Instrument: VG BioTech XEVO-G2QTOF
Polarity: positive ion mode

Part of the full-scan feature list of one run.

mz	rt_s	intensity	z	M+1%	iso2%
510.413	663	4.9e2	-	-	-
422.353	663	4.5e2	-	-	-
649.409	663	3.2e2	1	61	-
233.154	663	7.0e2	-	-	-
187.128	663	5.5e2	-	-	-
598.494	663	4.9e2	1	56	-
289.183	663	4.8e2	-	-	-
746.563	663	3.2e2	-	-	-
190.958	664	6.9e2	-	-	-
597.400	664	6.1e2	-	-	-
354.278	664	4.3e2	-	-	-
512.441	664	3.6e2	-	-	-
136.021	664	3.4e2	-	-	-
439.382	664	7.1e2	-	-	-
125.061	664	4.5e2	-	-	-
133.082	664	4.3e2	-	-	-
198.186	664	4.1e2	-	-	-
378.331	664	5.7e2	-	-	-
103.958	664	3.7e2	-	-	-
354.289	664	5.4e2	-	-	-
435.288	664	4.4e2	-	-	-
382.313	664	3.8e2	-	-	-
199.181	664	3.5e2	-	-	-
555.474	664	3.3e2	-	-	-
182.129	664	3.7e2	-	-	-
439.389	664	5.2e2	-	-	-
527.444	664	4.5e2	-	-	-
796.535	665	5.5e2	-	-	-
655.277	665	5.0e2	1	40	-
174.129	665	5.6e2	-	-	-
179.061	665	3.2e2	-	-	-
483.410	665	5.2e2	-	-	-
496.430	665	4.6e2	-	-	-
702.549	665	3.8e2	-	-	-
378.326	665	5.4e2	-	-	-
251.188	665	6.4e2	-	-	-
299.202	665	3.8e2	-	-	-
406.301	665	6.2e2	-	-	-
102.092	665	4.0e2	-	-	-
147.932	665	6.8e2	-	-	-
423.390	665	6.0e2	-	-	-
378.359	665	5.8e2	-	-	-
467.422	665	4.9e2	-	-	-
702.532	665	3.4e2	1	43	-
361.235	665	6.5e2	-	-	-
151.098	665	4.3e2	-	-	-
103.957	666	5.2e2	-	-	-
130.162	666	3.7e2	-	-	-
615.492	666	3.4e2	-	-	-
422.350	666	4.2e2	-	-	-
639.287	666	3.6e2	-	-	-
394.351	666	5.0e2	-	-	-
199.176	666	3.3e2	-	-	-
187.125	666	4.9e2	-	-	-
315.202	666	3.9e2	-	-	-
407.264	666	3.5e2	-	-	-
183.150	666	3.4e2	-	-	-
195.124	666	3.2e2	-	-	-
406.295	666	5.4e2	-	-	-
299.201	666	5.2e2	-	-	-
114.091	666	3.6e2	-	-	-
361.240	666	4.3e2	-	-	-
423.397	666	3.8e2	-	-	-
102.094	667	5.5e2	-	-	-
598.489	667	4.6e2	1	54	-
614.483	667	5.7e2	-	-	-
571.461	667	3.8e2	-	-	-
182.192	667	4.8e2	-	-	-
188.961	667	4.3e2	-	-	-
394.348	667	3.6e2	-	-	-
452.398	667	4.5e2	-	-	-
111.093	667	4.0e2	-	-	-
382.321	667	4.3e2	-	-	-
341.213	667	3.8e2	-	-	-
182.188	667	3.6e2	-	-	-
496.423	667	3.2e2	-	-	-
130.159	667	4.8e2	-	-	-
483.404	667	3.6e2	-	-	-
158.098	667	3.2e2	-	-	-
570.470	668	4.7e2	-	-	-
354.283	668	4.3e2	-	-	-
157.133	668	3.6e2	-	-	-
181.120	668	3.6e2	-	-	-
394.352	668	4.0e2	-	-	-
199.184	668	3.4e2	-	-	-
339.343	668	3.4e2	-	-	-
251.185	668	6.9e2	-	-	-
190.959	668	5.8e2	-	-	-
452.391	668	5.0e2	-	-	-
182.194	668	4.4e2	-	-	-
102.092	669	4.3e2	-	-	-
615.411	669	7.2e2	-	-	-
382.316	669	6.2e2	-	-	-
328.268	669	3.8e2	-	-	-
133.088	669	3.3e2	-	-	-
289.182	669	3.3e2	-	-	-
421.349	669	5.3e2	-	-	-
149.027	669	5.3e2	-	-	-
333.299	669	3.8e2	-	-	-
378.367	669	3.9e2	-	-	-
251.190	669	5.5e2	-	-	-
85.077	669	4.8e2	-	-	-
581.420	669	3.3e2	-	-	-
511.440	669	3.2e2	-	-	-
315.254	670	4.4e2	-	-	-
251.187	670	7.1e2	-	-	-
377.325	670	4.1e2	-	-	-
188.961	670	3.9e2	-	-	-
806.540	670	3.3e2	-	-	-
157.136	670	3.9e2	-	-	-
103.133	670	3.9e2	-	-	-
382.325	670	3.3e2	-	-	-
170.096	671	5.1e2	-	-	-
510.445	671	5.0e2	-	-	-
187.127	671	5.0e2	-	-	-
338.347	671	7.0e2	-	-	-
181.124	671	4.1e2	-	-	-
554.456	671	4.0e2	-	-	-
85.077	671	5.6e2	-	-	-
616.414	671	4.6e2	-	-	-
661.408	671	3.3e2	-	-	-
188.957	671	4.8e2	-	-	-
438.379	671	4.7e2	-	-	-
147.929	671	3.9e2	-	-	-
257.271	671	3.5e2	-	-	-
600.412	672	5.3e2	-	-	-
103.131	672	5.2e2	-	-	-
653.263	672	4.6e2	-	-	-
665.269	672	4.0e2	-	-	-
653.253	672	4.4e2	-	-	-
382.321	672	3.3e2	-	-	-
669.257	672	5.5e2	-	-	-
622.212	672	4.8e2	-	-	-
422.381	672	7.0e2	-	-	-
377.327	672	4.5e2	-	-	-
554.464	672	4.3e2	-	-	-
1240.532	672	6.8e2	-	-	-
130.160	672	4.6e2	-	-	-
466.418	673	6.5e2	-	-	-
103.133	673	4.6e2	-	-	-
279.093	673	6.3e2	-	-	-
252.218	673	3.2e2	-	-	-
271.283	673	7.2e2	-	-	-
251.186	673	5.9e2	-	-	-
229.140	673	4.1e2	-	-	-
170.099	673	5.0e2	-	-	-
1243.550	673	4.7e2	-	-	-
101.061	673	3.6e2	-	-	-
1242.509	673	5.8e2	1	53	-
1240.495	673	3.2e2	-	-	-
482.406	673	4.5e2	-	-	-
103.131	673	4.2e2	-	-	-
182.193	673	4.1e2	-	-	-
149.020	673	3.7e2	-	-	-
338.339	674	6.9e2	-	-	-
510.440	674	3.7e2	-	-	-
256.262	674	5.6e2	-	-	-
114.092	674	3.5e2	-	-	-
810.537	674	6.4e2	-	-	-
149.024	674	4.6e2	-	-	-
171.150	674	7.5e2	-	-	-
265.254	674	6.9e2	1	17	-
811.534	674	6.3e2	-	-	-
147.929	674	3.7e2	-	-	-
838.569	674	6.6e2	1	47	15
894.585	674	3.9e2	-	-	-
526.440	674	4.1e2	-	-	-
570.455	674	3.6e2	-	-	-
124.087	675	3.9e2	-	-	-
229.143	675	3.7e2	-	-	-
615.411	675	4.7e2	-	-	-
187.127	675	4.6e2	-	-	-
1241.530	675	3.8e2	-	-	-
279.097	675	4.5e2	-	-	-
600.422	675	4.1e2	-	-	-
810.516	675	3.4e2	-	-	-
537.162	675	4.3e2	-	-	-
838.578	675	4.0e2	-	-	-
188.959	675	6.7e2	-	-	-
623.273	675	6.4e2	-	-	-
158.099	675	3.2e2	-	-	-
170.096	675	4.8e2	-	-	-
615.417	675	3.6e2	-	-	-
466.410	676	3.9e2	-	-	-
88.076	676	3.7e2	-	-	-
190.956	676	5.3e2	-	-	-
174.129	676	5.2e2	-	-	-
382.316	676	3.9e2	-	-	-
229.141	676	5.4e2	-	-	-
623.282	676	4.9e2	-	-	-
270.278	676	4.2e2	-	-	-
103.131	676	4.4e2	-	-	-
594.293	677	5.5e2	-	-	-
615.411	677	5.1e2	-	-	-
422.390	677	3.6e2	-	-	-
592.268	677	6.8e2	-	-	-
182.190	677	5.8e2	-	-	-
466.414	677	4.5e2	-	-	-
615.398	677	3.5e2	-	-	-
279.094	677	6.8e2	-	-	-
